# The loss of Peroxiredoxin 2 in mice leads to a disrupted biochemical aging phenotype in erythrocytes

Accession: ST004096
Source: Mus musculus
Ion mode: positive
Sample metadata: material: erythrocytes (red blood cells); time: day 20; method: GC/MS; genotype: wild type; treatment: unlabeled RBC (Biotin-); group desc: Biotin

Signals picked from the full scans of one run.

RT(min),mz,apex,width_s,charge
3.31,89.1,1.1e6,2,1
3.35,143.1,3.8e5,2,-
3.37,147.1,8.3e6,1,1
3.37,146.4,1.3e6,2,-
3.37,203.2,1.0e6,1,1
3.37,131.1,4.9e5,1,-
3.37,114.2,4.6e5,1,-
3.37,145.5,4.1e5,2,-
3.37,66.1,8.2e5,1,-
3.37,146.0,4.8e5,2,-
3.38,170.1,5.3e5,1,1
3.38,120.1,4.3e5,1,-
3.39,206.7,3.1e5,2,-
3.39,58.1,1.0e7,1,-
3.39,101.1,8.2e6,1,-
3.39,86.1,3.2e6,1,1
3.39,72.1,2.7e6,2,-
3.39,56.1,8.2e5,2,-
3.39,57.1,5.6e5,2,-
3.39,85.4,3.4e5,2,-
3.39,84.9,3.1e5,1,-
3.41,69.1,3.1e6,2,-
3.41,158.1,2.2e6,1,-
3.41,143.2,1.3e6,1,-
3.41,100.1,9.7e5,2,-
3.41,115.1,6.2e5,2,-
3.41,131.1,5.0e5,1,-
3.41,73.0,2.7e7,1,1
3.41,70.0,2.3e7,1,1
3.41,144.1,1.2e7,1,1
3.41,159.1,7.5e6,1,1
3.41,102.1,4.8e6,1,1
3.41,116.0,4.8e6,1,1
3.41,59.1,2.0e6,1,-
3.41,68.1,1.0e6,1,-
3.41,142.8,7.3e5,1,-
3.41,142.2,7.1e5,2,-
3.41,61.1,6.8e5,1,1
3.41,64.6,6.8e5,2,-
3.41,55.1,5.9e5,1,-
3.41,60.1,4.5e5,1,-
3.41,157.3,4.1e5,2,-
3.41,99.2,3.6e5,1,-
3.41,54.1,3.1e5,2,-
3.45,130.1,3.9e6,1,1
3.45,158.2,6.7e5,1,-
3.49,99.1,6.3e5,2,-
3.49,171.8,4.1e5,2,-
3.50,174.1,2.3e7,1,1
3.50,100.0,1.7e7,1,1
3.50,59.1,5.5e6,1,1
3.50,86.1,3.5e6,1,1
3.50,130.1,1.9e6,1,-
3.50,173.0,1.6e6,1,-
3.50,189.2,1.1e6,1,-
3.50,58.2,8.5e5,1,-
3.50,117.1,8.3e5,1,-
3.50,172.3,7.3e5,2,-
3.50,116.0,5.2e5,1,-
3.50,114.1,5.0e5,2,-
3.50,115.0,3.5e5,2,-
3.50,171.4,3.4e5,2,-
3.50,129.3,3.2e5,2,-
3.50,73.0,1.6e7,1,1
3.50,131.1,8.1e5,1,-
3.50,188.2,4.9e5,2,-
3.50,85.0,3.3e5,2,-
3.51,112.1,7.3e5,1,-
3.51,69.1,4.3e5,3,-
3.52,56.1,1.3e7,1,1
3.52,71.1,6.1e6,1,-
3.52,113.1,4.5e6,1,-
3.52,70.1,2.3e6,1,-
3.52,55.1,8.0e5,1,-
3.52,54.1,7.0e5,1,-
3.53,163.0,1.4e6,1,1
3.54,151.1,3.5e5,1,1
3.55,171.1,3.9e6,1,-
3.55,172.2,8.8e5,2,-
3.55,170.0,4.9e5,1,-
3.55,78.1,3.7e5,1,-
3.55,157.2,1.1e6,2,-
3.56,144.1,6.8e7,1,1
3.56,158.0,2.3e7,1,1
3.56,59.1,9.7e6,1,1
3.56,102.1,4.5e6,1,1
3.56,70.1,4.2e6,1,-
3.56,100.1,4.0e6,1,-
3.56,143.0,3.9e6,1,-
3.56,58.1,2.1e6,1,-
3.56,57.1,1.8e6,1,-
3.56,98.1,1.7e6,1,-
3.56,56.1,1.7e6,1,-
3.56,114.0,1.6e6,1,-
3.56,141.6,1.5e6,1,-
3.56,71.1,1.3e6,2,-
3.56,101.1,9.2e5,1,-
3.56,84.1,9.1e5,2,-
3.56,64.6,8.7e5,1,-
3.56,116.1,7.5e5,1,1
3.56,173.2,6.4e5,1,1
3.56,155.7,5.9e5,1,-
3.56,68.1,5.3e5,1,-
3.56,130.1,4.9e5,2,-
3.56,87.1,4.4e5,2,-
3.56,54.1,4.3e5,1,-
3.56,85.1,4.2e5,1,-
3.56,73.0,7.8e7,1,1
3.56,71.8,3.9e6,2,-
3.56,142.3,2.4e6,2,-
3.56,86.1,1.9e6,1,-
3.56,55.1,1.4e6,1,-
3.56,156.3,1.1e6,1,-
3.56,69.2,9.1e5,1,-
3.56,128.2,7.7e5,1,-
3.56,99.2,6.8e5,1,-
3.56,115.1,4.4e5,1,-
3.56,140.8,3.0e5,2,-
3.65,75.0,8.0e5,4,-
3.66,72.1,5.2e6,1,-
3.66,87.1,3.8e6,1,1
3.66,58.1,3.0e6,1,-
3.66,74.1,7.3e5,3,-
3.66,86.2,6.7e5,1,-
3.66,71.2,6.0e5,1,-
3.66,55.2,4.5e5,1,-
3.67,73.0,6.4e6,2,-
3.67,130.1,3.6e6,1,1
3.67,158.2,9.5e5,1,1
3.67,59.1,6.9e5,1,-
3.67,116.1,4.3e5,1,-
3.67,56.1,3.1e5,2,-
3.70,265.1,3.4e5,1,1
3.70,281.1,2.3e6,1,1
3.70,207.1,9.8e5,2,1
3.70,86.1,1.8e6,1,-
3.72,221.1,2.5e6,1,1
3.72,205.1,3.0e5,1,-
3.88,115.1,2.8e6,1,1
3.88,57.1,1.1e6,2,-
3.88,100.0,8.5e5,1,1
3.88,114.1,4.0e5,1,-
3.89,58.1,1.8e7,1,1
3.89,86.1,5.2e6,2,1
3.89,72.1,4.6e6,2,-
3.89,69.0,2.6e6,1,-
3.89,56.1,2.3e6,1,-
3.89,126.0,2.2e6,1,1
3.89,183.1,2.1e6,1,1
3.89,85.1,1.3e6,1,-
3.89,78.1,8.3e5,1,1
3.89,198.2,7.8e5,1,-
3.89,70.1,6.6e5,2,-
3.89,169.1,6.2e5,1,-
3.89,71.1,4.3e5,1,-
3.89,55.2,3.9e5,1,-
3.91,281.2,4.4e5,2,1
3.96,75.0,8.4e5,2,-
3.96,157.3,3.2e5,1,1
4.03,72.1,3.1e6,1,-
4.03,56.1,7.8e5,1,-
4.04,126.0,8.6e5,1,1
4.04,86.1,8.3e5,1,-
4.04,58.1,7.9e5,1,-
4.04,70.1,3.0e5,1,-
4.04,69.1,2.9e5,2,-
4.08,145.9,1.3e6,2,-
4.08,115.0,3.5e5,2,-
4.08,223.2,2.9e5,1,-
4.09,73.0,2.2e7,1,1
4.09,147.1,1.7e7,1,1
4.09,174.1,3.7e6,1,1
4.09,262.2,3.3e6,1,1
4.09,77.0,2.9e6,1,1
4.09,151.1,2.8e6,1,1
4.09,100.0,1.8e6,1,-
4.09,266.2,1.7e6,1,1
4.09,131.1,1.1e6,2,-
4.09,168.1,8.1e5,1,1
4.09,221.1,7.9e5,1,1
4.09,133.1,6.4e5,1,1
4.09,59.1,5.7e5,1,-
4.09,158.1,5.6e5,1,1
4.09,150.1,4.4e5,2,-
4.09,117.1,3.7e5,1,-
4.09,132.1,3.7e5,1,-
4.09,224.1,3.5e5,1,1
4.09,261.3,3.2e5,1,-
4.09,173.2,3.1e5,1,-
4.09,71.1,3.1e5,2,-
4.09,130.2,3.0e5,1,-
4.09,101.1,3.0e5,1,-
4.09,72.0,1.5e6,1,-
4.09,146.4,1.0e6,2,-
4.09,145.5,7.7e5,2,-
4.16,207.1,1.2e6,2,1
4.16,206.4,2.9e5,1,-
4.22,86.2,9.3e5,1,1
4.32,207.1,1.2e6,2,1
4.34,72.1,3.9e5,1,-
